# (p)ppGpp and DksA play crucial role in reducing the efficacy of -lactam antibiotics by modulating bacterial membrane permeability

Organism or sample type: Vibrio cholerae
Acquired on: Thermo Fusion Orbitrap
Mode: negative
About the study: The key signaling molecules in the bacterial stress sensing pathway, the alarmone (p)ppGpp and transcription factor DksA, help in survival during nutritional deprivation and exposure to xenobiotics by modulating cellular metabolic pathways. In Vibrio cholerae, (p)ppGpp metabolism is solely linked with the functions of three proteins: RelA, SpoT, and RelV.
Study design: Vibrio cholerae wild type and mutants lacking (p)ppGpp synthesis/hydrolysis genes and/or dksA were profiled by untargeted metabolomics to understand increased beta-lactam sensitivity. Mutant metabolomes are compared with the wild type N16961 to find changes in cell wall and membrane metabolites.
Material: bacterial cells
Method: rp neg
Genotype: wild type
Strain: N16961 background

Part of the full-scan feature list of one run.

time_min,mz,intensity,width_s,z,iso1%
13.49,232.945,2.6e3,16,-,-
13.49,412.899,2.4e3,9,-,-
13.52,68.996,3.7e3,25,-,-
13.52,256.822,3.4e3,16,-,-
13.52,217.850,3.1e3,29,-,-
13.52,155.035,2.9e3,16,-,-
13.52,257.919,2.7e3,9,-,-
13.55,91.235,5.1e3,14,-,-
13.55,229.960,4.4e3,35,-,-
13.55,146.983,3.3e3,16,-,-
13.55,307.896,2.6e3,19,-,-
13.58,277.012,3.6e3,37,-,-
13.58,95.025,3.1e3,50,-,-
13.58,266.851,3.0e3,14,-,-
13.61,367.907,3.1e3,12,-,-
13.61,209.004,3.0e3,9,-,-
13.64,196.944,1.2e4,19,-,-
13.64,366.911,3.4e3,21,-,-
13.64,511.853,2.9e3,25,-,-
13.64,254.917,2.4e3,11,-,-
13.64,201.113,2.3e3,9,-,-
13.64,365.849,2.2e3,14,-,-
13.67,524.849,3.1e3,18,-,-
13.67,137.899,2.8e3,30,-,-
13.67,387.115,2.8e3,14,-,-
13.67,259.023,2.7e3,16,-,-
13.67,199.098,2.7e3,11,-,-
13.67,146.931,2.6e3,14,-,-
13.67,650.869,2.5e3,12,-,-
13.70,443.831,3.5e3,23,-,-
13.70,181.976,2.6e3,12,-,-
13.79,159.982,3.9e3,16,-,-
13.79,343.867,3.6e3,16,-,-
13.79,391.916,3.0e3,19,-,-
13.79,169.051,2.7e3,14,-,-
13.79,156.030,2.5e3,14,-,-
13.82,164.035,2.7e3,11,-,-
13.82,418.916,2.3e3,9,-,-
